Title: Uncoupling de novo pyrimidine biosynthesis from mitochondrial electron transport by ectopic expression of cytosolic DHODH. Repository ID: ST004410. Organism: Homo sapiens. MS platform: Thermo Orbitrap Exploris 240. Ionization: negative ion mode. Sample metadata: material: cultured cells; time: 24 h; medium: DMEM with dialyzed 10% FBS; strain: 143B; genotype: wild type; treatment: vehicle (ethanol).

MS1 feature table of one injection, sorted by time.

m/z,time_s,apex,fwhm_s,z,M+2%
298.906,864,5.1e5,19,-,-
270.943,864,4.2e5,12,-,-
878.209,865,1.8e6,12,-,-
724.773,865,1.7e6,13,-,-
228.924,865,1.2e6,26,-,-
808.755,865,8.2e5,5,-,-
816.083,865,7.2e5,20,-,-
850.705,865,6.7e5,7,-,-
255.229,865,6.0e5,16,-,-
705.796,865,4.1e5,6,-,-
349.389,866,6.9e5,10,-,-
744.742,866,6.6e5,22,-,-
642.778,866,5.5e5,27,-,-
754.417,867,2.1e6,15,-,-
782.077,867,2.0e6,8,-,-
621.815,867,1.9e6,15,-,-
769.771,867,1.7e6,9,-,-
378.885,867,1.5e6,22,-,-
716.788,867,1.2e6,7,-,-
788.088,867,1.2e6,13,-,-
602.307,867,1.1e6,14,-,-
162.965,867,8.1e5,22,-,-
738.113,867,8.0e5,10,-,-
800.770,867,7.5e5,7,-,-
860.381,868,2.1e6,11,-,-
454.351,868,1.7e6,13,2,-
508.836,868,1.7e6,20,-,-
527.330,868,1.6e6,13,2,-
334.909,868,1.2e6,14,-,-
874.046,868,1.1e6,11,-,-
845.392,868,9.7e5,15,3,-
286.890,868,9.6e5,10,-,-
810.070,868,9.4e5,7,-,-
747.090,868,8.8e5,17,-,-
773.247,868,8.5e5,9,-,-
402.371,868,6.6e5,21,-,-
803.244,868,5.9e5,9,-,-
123.971,868,5.5e5,16,-,-
778.750,868,5.4e5,15,-,-
242.945,868,5.1e5,17,-,-
342.895,868,4.6e5,17,-,-
67.231,868,3.1e5,14,-,-
845.222,869,2.3e6,16,2,-
354.892,869,2.1e6,11,-,-
895.368,869,1.9e6,12,-,-
400.850,869,1.6e6,21,-,-
752.767,869,1.5e6,13,-,-
314.918,869,1.4e6,18,-,-
795.416,869,1.2e6,19,-,-
82.085,869,1.0e6,16,-,-
648.452,869,9.2e5,9,-,-
100.218,869,9.2e5,15,-,-
663.806,869,9.1e5,7,-,-
687.278,869,9.1e5,14,-,-
165.973,869,8.8e5,20,-,-
761.254,869,8.8e5,17,-,-
658.774,869,8.7e5,20,-,-
668.784,869,8.5e5,7,-,-
586.817,869,8.0e5,23,-,-
87.972,869,6.9e5,13,-,-
750.763,869,6.6e5,9,-,-
747.788,869,5.2e5,15,-,-
142.982,869,4.8e5,16,-,-
402.880,869,3.5e5,5,-,-
866.716,870,2.1e6,15,-,-
91.637,870,1.7e6,19,-,-
70.311,870,1.6e6,18,-,-
732.760,870,1.6e6,19,-,-
446.845,870,1.5e6,24,-,-
226.863,870,1.4e6,26,-,-
164.964,870,1.3e6,29,-,-
852.719,870,1.3e6,8,-,-
638.778,870,1.2e6,17,-,-
315.402,870,1.1e6,19,-,-
823.410,870,1.0e6,7,-,-
605.792,870,1.0e6,17,-,-
340.881,870,9.1e5,18,-,-
315.902,870,7.6e5,16,-,-
814.236,870,7.3e5,18,-,-
83.725,870,7.2e5,22,-,-
784.734,870,6.8e5,8,-,-
75.938,870,5.1e5,11,-,-
91.971,870,4.2e5,14,-,-
83.788,870,3.4e5,8,-,-
767.748,871,2.2e6,12,-,-
100.002,871,2.0e6,20,-,-
303.909,871,1.6e6,15,-,-
780.762,871,1.6e6,17,-,-
76.198,871,1.4e6,13,-,-
803.403,871,1.4e6,14,-,-
822.752,871,1.0e6,14,-,-
708.271,871,9.8e5,20,2,-
797.724,871,8.3e5,9,-,-
85.750,871,8.2e5,10,-,-
547.326,871,7.1e5,19,-,-
179.987,871,6.7e5,19,-,-
753.102,871,6.0e5,10,-,-
810.405,871,5.9e5,5,-,-
82.975,871,5.3e5,30,-,-
296.919,871,5.2e5,7,-,-
838.390,872,2.1e6,11,3,-
803.069,872,2.1e6,12,-,-
73.976,872,2.1e6,16,-,-
855.725,872,1.9e6,15,-,-
79.863,872,1.9e6,14,-,-
60.759,872,1.7e6,21,-,-
719.430,872,1.5e6,8,-,-
704.106,872,1.4e6,16,-,-
811.736,872,1.4e6,4,-,-
676.112,872,1.3e6,12,-,-
750.263,872,1.2e6,11,-,-
860.714,872,1.2e6,7,-,-
689.451,872,1.0e6,16,-,-
661.784,872,7.7e5,9,-,-
139.994,872,5.4e5,14,-,-
124.002,872,5.2e5,8,-,-
93.859,872,4.2e5,8,-,-
72.755,872,4.1e5,14,-,-
824.079,872,3.7e5,8,-,-
864.718,873,2.1e6,18,-,-
873.712,873,1.8e6,11,-,-
62.202,873,1.6e6,16,-,-
245.958,873,1.4e6,8,-,-
711.434,873,1.4e6,13,-,-
727.779,873,1.2e6,6,-,-
697.104,873,1.2e6,10,-,-
483.866,873,1.2e6,8,-,-
188.937,873,9.0e5,27,-,-
552.810,873,9.0e5,20,-,-
521.823,873,6.7e5,27,-,-
755.085,873,5.6e5,6,-,-
376.887,873,5.2e5,7,-,-
83.724,873,4.2e5,23,-,-
740.096,873,3.8e5,10,-,-
817.398,873,2.2e6,8,-,-
792.741,873,2.0e6,14,-,-
739.427,873,1.9e6,14,3,-
335.398,873,1.8e6,15,-,-
420.863,873,1.7e6,9,-,-
774.749,873,1.6e6,17,-,-
692.782,873,1.5e6,21,-,-
833.743,873,1.3e6,16,-,-
161.976,873,1.2e6,9,-,-
830.738,873,1.1e6,13,-,-
64.424,873,1.0e6,16,-,-
536.813,873,9.0e5,27,-,-
537.832,873,8.4e5,7,-,-
82.975,873,5.4e5,27,-,-
73.726,873,4.0e5,17,-,-
272.922,874,2.3e6,26,-,-
825.394,874,1.8e6,16,-,-
768.081,874,1.8e6,5,-,-
393.863,874,1.6e6,24,-,-
145.984,874,1.3e6,27,-,-
296.908,874,1.2e6,25,-,-
207.953,874,9.1e5,23,-,-
507.334,874,8.0e5,7,-,-
60.009,875,2.2e6,14,-,-
387.878,875,1.8e6,15,-,-
270.929,875,1.3e6,21,-,-
705.771,875,1.2e6,11,-,-
808.060,875,1.1e6,7,-,-
717.446,875,1.0e6,17,-,-
773.071,875,5.1e5,7,-,-
736.081,875,4.4e5,6,-,-
885.695,876,1.4e6,6,-,-
843.381,876,1.3e6,5,-,-
724.085,876,1.1e6,8,-,-
710.113,876,6.3e5,8,-,-
641.281,877,6.9e5,6,-,-
142.982,877,4.2e5,7,-,-
110.216,877,3.0e5,6,-,-
832.712,878,2.1e6,6,-,-
409.356,878,1.6e6,7,2,-
852.707,878,1.6e6,5,-,-
830.050,878,1.4e6,4,-,-
688.765,878,1.2e6,7,-,-
727.250,878,1.2e6,4,2,-
821.721,878,1.2e6,5,1,-
609.792,878,1.1e6,7,-,-
189.943,878,1.1e6,27,-,-
715.756,878,1.0e6,7,-,-
86.975,878,9.5e5,4,-,-
226.865,878,7.8e5,9,-,-
68.976,878,3.4e5,4,-,-
737.416,879,1.5e6,6,-,-
621.285,879,1.3e6,7,2,-
702.094,879,1.0e6,4,-,-
554.812,879,9.7e5,7,-,-
865.371,879,9.5e5,5,-,-
694.263,879,8.7e5,7,2,-
780.231,879,8.1e5,7,-,-
768.739,879,8.1e5,6,-,-
764.733,879,8.0e5,7,-,-
759.408,879,7.7e5,5,-,-
884.027,879,7.6e5,5,-,-
704.766,879,7.2e5,6,-,-
190.944,879,6.9e5,12,-,-
870.696,879,4.8e5,4,-,-
255.237,879,2.8e5,5,-,-
